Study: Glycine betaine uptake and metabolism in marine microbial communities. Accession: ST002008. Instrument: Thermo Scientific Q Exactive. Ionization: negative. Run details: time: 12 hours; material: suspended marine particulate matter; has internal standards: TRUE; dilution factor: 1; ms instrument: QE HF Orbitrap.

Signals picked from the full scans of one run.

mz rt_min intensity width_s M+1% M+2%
129.0546 4.66 9.9e4 8 - -
60.9671 4.70 4.5e5 7 - -
560.8754 4.70 2.1e5 42 - -
198.0778 4.70 1.9e5 7 - -
102.0548 4.70 1.2e5 20 - -
60.8695 4.71 6.1e5 14 - -
172.9571 4.71 1.6e5 12 - -
114.9349 4.73 6.4e5 6 - -
256.2362 4.74 3.2e5 87 - -
60.9780 4.74 1.9e5 9 - -
92.0241 4.77 9.4e5 4 - -
145.0509 4.77 9.3e5 3 - -
130.0400 4.77 6.7e5 6 - -
163.0616 4.77 6.6e5 4 - -
186.0777 4.77 5.8e5 5 - -
147.0666 4.77 4.8e5 4 - -
150.0663 4.77 4.5e5 5 - -
180.0932 4.77 4.4e5 36 - -
66.0085 4.77 3.7e5 10 - -
134.0712 4.77 3.0e5 7 - -
97.0395 4.77 2.5e5 17 - -
108.0191 4.77 2.2e5 7 - -
161.0823 4.77 2.0e5 6 - -
74.0234 4.77 1.6e5 12 - -
100.0392 4.79 1.8e5 46 - -
65.9971 4.82 1.7e5 17 - -
239.1398 4.82 1.4e5 36 - -
93.0081 4.82 1.3e5 9 - -
228.9315 4.84 2.1e5 77 - -
227.2013 4.84 1.8e5 10 - -
213.0730 4.84 1.7e5 8 - -
188.9387 4.85 1.5e5 22 - -
96.9762 4.87 1.5e5 39 - -
165.0773 4.87 1.4e5 13 - -
325.1842 4.87 1.4e5 16 - -
60.9673 4.88 4.4e5 4 - -
227.8331 4.88 2.0e5 31 - -
80.0105 4.88 1.8e5 107 - -
214.0800 4.91 2.2e5 84 - -
130.0399 4.94 1.0e6 7 - -
61.1145 4.94 9.4e5 86 - -
157.0510 4.94 8.5e5 14 - -
131.0352 4.94 7.8e5 8 - -
118.0399 4.94 7.4e5 15 - -
114.9350 4.94 6.1e5 11 - -
198.0779 4.94 4.4e5 13 - -
61.0358 4.94 4.2e5 31 - -
162.0664 4.94 4.1e5 23 - -
90.0085 4.94 3.9e5 8 - -
146.0713 4.94 3.9e5 9 - -
144.0557 4.94 3.8e5 19 - -
172.0620 4.94 3.6e5 11 - -
135.0662 4.94 3.4e5 7 - -
210.0780 4.94 2.8e5 12 - -
187.0618 4.94 2.7e5 11 - -
119.0604 4.94 2.7e5 5 - -
213.0889 4.94 2.6e5 16 - -
203.0932 4.94 2.4e5 12 - -
173.0460 4.94 2.1e5 17 - -
93.0001 4.96 7.0e5 17 - -
60.9565 4.96 3.4e5 45 - -
178.0803 4.96 1.9e5 21 - -
74.9894 4.96 9.6e4 6 - -
121.0508 4.98 9.9e5 7 - -
163.0616 4.98 9.7e5 7 - -
133.0508 4.98 9.4e5 7 - -
136.0505 4.98 8.6e5 5 - -
148.0506 4.98 7.4e5 6 - -
111.0552 4.98 7.3e5 4 - -
186.0778 4.98 7.1e5 7 - -
150.0662 4.98 6.8e5 6 - -
147.0666 4.98 6.1e5 12 - -
177.0773 4.98 6.1e5 6 - -
81.0445 4.98 5.9e5 4 - -
175.0617 4.98 5.3e5 7 - -
123.0665 4.98 4.8e5 4 - -
110.0347 4.98 4.8e5 9 - -
162.0776 4.98 4.3e5 13 - -
124.0505 4.98 4.3e5 6 - -
138.0663 4.98 4.3e5 11 - -
95.0239 4.98 3.9e5 5 - -
189.0774 4.98 3.7e5 14 - -
173.0824 4.98 3.4e5 8 - -
161.0459 4.98 3.3e5 7 - -
149.0459 4.98 3.1e5 14 - -
202.0729 4.98 3.0e5 10 - -
108.0191 4.98 3.0e5 12 - -
174.0776 4.98 2.9e5 9 - -
184.0621 4.98 2.7e5 9 - -
121.0395 4.98 2.6e5 17 - -
216.0885 4.98 2.1e5 13 - -
146.0349 4.98 1.8e5 8 - -
94.0286 4.98 1.5e5 17 - -
158.0463 4.98 1.5e5 8 - -
171.0667 4.99 8.2e5 10 - -
60.8695 4.99 7.5e5 5 - -
95.9789 4.99 2.3e5 38 - -
137.9394 4.99 1.7e5 124 - -
239.1125 4.99 8.8e4 6 - -
188.0570 5.01 1.1e5 6 - -
61.0012 5.02 8.7e5 15 - -
560.8756 5.02 2.4e5 16 - -
172.9571 5.02 1.4e5 13 - -
141.0004 5.02 1.4e5 24 - -
122.9663 5.02 1.1e5 7 - -
128.0342 5.04 1.1e5 29 - -
121.0508 5.07 9.3e5 4 - -
92.0241 5.07 9.0e5 4 - -
105.0446 5.07 7.4e5 4 - -
68.0129 5.07 7.1e5 4 - -
159.0667 5.07 7.0e5 4 - -
111.0552 5.07 6.2e5 4 - -
150.0663 5.07 5.7e5 4 - -
123.0552 5.07 5.7e5 4 - -
82.0285 5.07 5.1e5 5 - -
122.0348 5.07 4.5e5 4 - -
138.0662 5.07 4.3e5 5 - -
107.0238 5.07 4.3e5 5 - -
108.0555 5.07 2.7e5 13 - -
201.0890 5.07 1.0e5 7 - -
154.0864 5.09 1.7e5 64 - -
96.9589 5.09 1.2e5 10 - -
146.9649 5.09 1.1e5 11 - -
188.9386 5.09 1.1e5 15 - -
138.0186 5.10 1.5e5 20 - -
146.0238 5.10 1.2e5 5 - -
72.0078 5.12 1.7e5 26 - -
239.1060 5.15 1.4e5 36 - -
65.9972 5.16 2.5e5 33 - -
114.9350 5.19 6.7e5 19 - -
60.8695 5.19 4.8e5 6 - -
199.1697 5.19 3.2e5 64 - -
95.9830 5.21 8.9e4 7 - -
135.0553 5.23 1.7e5 23 - -
121.0508 5.26 9.2e5 6 - -
131.0352 5.26 7.9e5 6 - -
163.0615 5.26 7.7e5 10 13 -
171.0667 5.26 7.5e5 6 - -
107.0432 5.26 7.3e5 6 - -
186.0777 5.26 6.9e5 6 - -
134.0349 5.26 6.1e5 6 - -
107.0238 5.26 4.2e5 6 - -
96.0555 5.26 4.0e5 6 - -
188.0928 5.26 1.8e5 10 - -
96.0079 5.26 1.4e5 20 - -
115.0389 5.26 1.3e5 37 - -
93.0082 5.26 1.3e5 9 - -
102.0548 5.26 1.2e5 22 - -
125.0345 5.26 1.1e5 6 - -
152.0455 5.26 1.0e5 8 - -
127.0501 5.26 9.9e4 8 - -
122.9663 5.27 1.2e5 8 - -
227.2013 5.29 1.8e5 33 - -
96.9762 5.29 1.7e5 7 - -
261.0961 5.30 3.9e5 31 - -
239.1396 5.32 1.1e5 14 - -
76.9867 5.36 3.2e5 7 - -
172.9571 5.36 1.3e5 10 - -
284.2676 5.38 3.4e5 103 - -
134.0461 5.39 7.7e5 26 - -
60.8695 5.41 7.8e5 9 - -
162.0664 5.41 2.0e5 20 - -
162.0775 5.41 1.5e5 13 - -
96.0079 5.41 1.1e5 6 - -
61.0164 5.42 8.1e5 4 - -
167.0567 5.42 1.1e5 6 - -
325.1844 5.44 1.2e5 15 - -
61.0014 5.46 9.7e5 12 - -
114.9350 5.46 6.3e5 5 - -
66.0085 5.49 3.1e5 8 - -
74.0234 5.49 2.1e5 44 - -
137.0435 5.50 2.8e5 16 - -
134.0713 5.50 1.9e5 15 - -
60.9579 5.50 1.9e5 7 - -
137.0353 5.50 1.3e5 9 - -
87.0075 5.52 1.4e5 55 - -
117.9275 5.54 1.9e5 106 - -
187.0619 5.54 1.3e5 5 - -
114.9350 5.58 6.9e5 7 - -
61.0269 5.58 3.5e5 15 - -
198.0779 5.58 1.3e5 5 - -
120.0555 5.60 6.3e5 7 - -
199.0363 5.60 1.7e5 28 - -
202.0729 5.60 1.0e5 6 - -
105.0445 5.61 5.7e5 5 - -
131.0352 5.61 3.5e5 17 - -
146.0713 5.61 2.6e5 4 - -
189.0773 5.61 1.5e5 16 - -
108.0554 5.61 1.4e5 11 - -
161.0824 5.61 1.4e5 17 - -
239.1062 5.61 1.2e5 12 - -
227.8280 5.63 2.2e5 38 - -
205.1592 5.66 2.2e5 96 - -
239.1396 5.66 1.4e5 10 - -
87.0187 5.67 1.2e5 23 - -
135.9440 5.69 4.3e5 161 - -
162.9591 5.69 2.2e5 8 - -
80.0105 5.69 1.9e5 16 - -
61.0268 5.71 3.2e5 7 - -
92.0493 5.71 1.5e5 29 - -
123.9009 5.71 1.1e5 11 - -
114.9350 5.72 5.5e5 8 - -
115.0752 5.72 4.7e5 125 - -
115.0388 5.72 1.1e5 13 - -
215.0737 5.74 2.5e5 26 - -
171.1382 5.75 3.3e5 133 - -
162.0775 5.75 2.4e5 11 - -
225.0891 5.75 9.5e4 4 - -
114.9350 5.77 6.9e5 8 - -
112.9980 5.77 1.9e5 46 - -
66.0085 5.77 1.9e5 8 - -
144.0556 5.77 1.5e5 4 - -
177.0773 5.78 2.6e5 12 - -
146.0714 5.78 1.9e5 8 - -
202.0727 5.78 1.4e5 8 - -
89.0231 5.80 3.4e5 54 - -
122.9664 5.80 1.2e5 29 - -
172.0065 5.82 5.4e5 19 - -
61.0049 5.82 2.1e5 17 - -
60.9736 5.82 1.5e5 13 - -
72.0078 5.83 1.7e5 44 - -
88.0027 5.83 1.5e5 35 - -
60.9565 5.85 3.5e5 22 - -
96.0079 5.85 1.5e5 11 - -
96.9686 5.85 8.3e4 6 - -
100.0391 5.86 1.3e5 8 - -
325.1841 5.86 1.2e5 22 - -
227.8242 5.88 1.8e5 6 - -
61.0040 5.89 4.7e5 6 - -
76.9687 5.89 3.5e5 131 - -
194.9051 5.89 2.2e5 14 - -
167.0566 5.89 1.3e5 11 - -
60.8695 5.91 7.4e5 24 - -
114.9350 5.91 5.7e5 14 - -
60.9567 5.91 2.7e5 32 - -
227.8278 5.91 1.9e5 24 - -
188.9386 5.91 1.7e5 46 - -
68.0129 5.92 8.7e5 7 - -
134.0349 5.92 8.5e5 6 - -
82.0285 5.92 8.2e5 5 - -
162.0663 5.92 7.8e5 8 - -
81.0445 5.92 7.5e5 6 - -
110.0347 5.92 7.3e5 8 - -
198.0778 5.92 7.1e5 8 - -
122.0347 5.92 7.1e5 7 - -
124.0505 5.92 7.0e5 4 - -
175.0617 5.92 7.0e5 8 - -
173.0824 5.92 6.6e5 8 - -
144.0556 5.92 6.3e5 8 - -
138.0662 5.92 6.2e5 6 - -
111.0551 5.92 5.5e5 6 - -
189.0774 5.92 5.4e5 5 - -
96.0555 5.92 5.2e5 8 - -
108.0190 5.92 4.0e5 9 - -
135.0658 5.92 3.8e5 8 - -
97.0394 5.92 3.4e5 7 - -
65.9972 5.92 3.2e5 22 - -
173.0459 5.92 3.0e5 8 - -
311.1687 5.94 1.6e5 52 - -
560.8756 5.96 1.9e5 31 - -
123.9009 5.96 1.2e5 15 - -
92.0493 5.97 1.7e5 25 - -
172.9571 5.97 1.7e5 69 - -
227.8231 5.99 1.9e5 37 - -
154.0863 5.99 1.4e5 35 - -
122.9664 5.99 1.2e5 18 - -
213.0729 6.00 1.7e5 16 - -
132.0556 6.02 9.2e5 12 - -
61.0268 6.05 2.4e5 17 - -
111.0188 6.05 2.2e5 7 - -
74.0234 6.05 1.3e5 14 - -
61.0164 6.06 8.7e5 9 - -
99.0187 6.06 4.1e5 14 - -
76.9867 6.06 2.3e5 15 - -
134.0712 6.06 1.5e5 9 - -
66.0085 6.08 2.6e5 7 - -
281.2485 6.08 1.3e5 31 - -
243.0619 6.09 1.0e5 7 - -
325.1843 6.11 1.6e5 28 - -
149.0458 6.11 1.6e5 10 - -
63.9994 6.14 1.4e5 8 - -
96.0079 6.14 1.3e5 12 - -
100.0028 6.14 8.7e4 27 - -
114.9350 6.16 5.6e5 7 - -
172.0621 6.16 2.0e5 11 - -
123.0665 6.16 1.7e5 9 - -
146.0712 6.16 1.3e5 10 - -
189.0774 6.16 1.2e5 8 - -
216.0251 6.16 8.4e4 7 - -
100.9844 6.19 2.8e5 51 - -
141.0004 6.20 9.4e4 11 - -
61.0173 6.23 5.3e5 13 - -
239.1126 6.23 8.1e4 31 - -
102.0547 6.25 1.0e5 14 - -
114.9350 6.26 5.7e5 6 - -
146.9650 6.26 9.0e4 5 - -
96.9588 6.28 1.1e5 8 - -
88.0391 6.28 9.8e4 7 - -
473.2825 6.28 8.1e4 9 - -
60.8695 6.29 5.9e5 18 - -
60.9818 6.29 4.3e5 13 - -
61.0035 6.29 3.5e5 10 - -
61.0268 6.29 2.8e5 7 - -
90.9701 6.31 1.1e5 8 - -
177.0773 6.33 3.3e5 10 - -
60.9740 6.33 1.3e5 9 - -
82.0398 6.34 8.2e5 9 - -
65.0133 6.34 6.5e5 7 - -
92.0241 6.34 5.4e5 8 - -
82.0285 6.34 4.3e5 9 - -
159.0667 6.34 3.9e5 10 - -
61.0011 6.36 9.8e5 10 - -
91.0289 6.36 9.2e5 8 - -
145.0509 6.36 7.2e5 9 - -
133.0508 6.36 4.8e5 7 - -
110.0347 6.36 4.6e5 6 - -
136.0505 6.36 4.5e5 9 - -
118.0399 6.36 4.1e5 11 - -
173.0824 6.36 3.5e5 4 - -
135.0664 6.36 2.8e5 16 - -
162.0776 6.36 2.3e5 8 - -
108.0555 6.36 2.2e5 20 - -
134.0713 6.36 2.1e5 12 - -
172.0621 6.36 1.9e5 7 - -
216.0887 6.36 1.8e5 7 - -
213.0887 6.36 1.7e5 7 - -
65.9971 6.36 1.7e5 10 - -
187.0616 6.36 1.7e5 7 - -
161.0459 6.36 1.7e5 7 - -
189.0774 6.36 1.6e5 7 - -
239.1063 6.36 1.1e5 16 - -
120.0555 6.37 6.6e5 7 - -
121.0507 6.37 6.4e5 7 - -
171.0667 6.37 5.4e5 7 - -
105.0446 6.37 5.1e5 7 - -
130.0399 6.37 4.9e5 7 - -
131.0352 6.37 4.6e5 7 - -
157.0510 6.37 4.1e5 5 - -
198.0779 6.37 2.6e5 6 - -
227.2013 6.37 1.5e5 64 - -
137.0346 6.37 1.5e5 11 - -
146.0713 6.39 3.4e5 7 - -
165.0773 6.39 1.5e5 17 - -
227.8271 6.39 1.3e5 6 - -
121.0396 6.39 1.3e5 7 - -
191.0570 6.39 9.3e4 7 - -
225.0892 6.39 8.5e4 7 - -
113.0344 6.39 7.0e4 6 - -
87.0187 6.40 1.2e5 22 - -
114.9350 6.42 5.3e5 4 - -
238.1274 6.42 8.2e4 5 - -
141.0002 6.43 1.0e5 6 - -
61.0270 6.45 2.4e5 15 - -
164.0707 6.45 1.7e5 32 - -
126.9969 6.48 1.8e5 12 - -
63.9994 6.50 1.4e5 9 - -
74.9925 6.50 1.0e5 4 - -
125.0345 6.51 1.2e5 21 - -
96.9686 6.53 9.3e4 7 - -
177.0773 6.54 2.1e5 20 - -
93.0082 6.54 1.7e5 15 - -
115.0389 6.54 9.9e4 25 - -
560.8754 6.56 2.0e5 26 - -
166.9565 6.56 7.4e4 28 - -
145.0509 6.57 9.8e5 4 - -
171.0667 6.57 8.9e5 4 - -
131.0352 6.57 7.7e5 5 - -
130.0399 6.57 7.6e5 7 - -
105.0446 6.57 7.5e5 5 - -
157.0510 6.57 6.3e5 7 - -
121.0508 6.57 6.2e5 7 - -
118.0399 6.57 6.2e5 5 - -
147.0666 6.57 5.8e5 7 - -
133.0508 6.57 5.5e5 7 - -
134.0349 6.57 5.2e5 7 - -
159.0667 6.57 5.2e5 7 - -
186.0778 6.57 5.0e5 7 - -
163.0616 6.57 4.8e5 7 - -
150.0663 6.57 4.4e5 7 - -
122.0348 6.57 3.6e5 7 - -
144.0556 6.57 3.5e5 5 - -
198.0778 6.57 3.4e5 7 - -
173.0823 6.57 3.3e5 7 - -
119.0603 6.57 3.3e5 5 - -
90.0085 6.57 3.2e5 6 - -
172.0620 6.57 3.2e5 5 - -
175.0617 6.57 3.0e5 7 - -
107.0239 6.57 2.9e5 12 - -
183.0668 6.57 2.8e5 8 - -
162.0663 6.57 2.7e5 10 - -
116.0243 6.57 2.5e5 6 - -
189.0776 6.57 2.5e5 7 - -
216.0886 6.57 2.4e5 7 - -
202.0727 6.57 2.4e5 8 - -
210.0780 6.57 2.0e5 6 - -
190.0727 6.57 2.0e5 16 - -
225.0889 6.57 1.8e5 8 - -
239.1057 6.57 1.7e5 7 - -
121.0396 6.57 1.5e5 8 - -
188.0926 6.57 1.4e5 25 - -
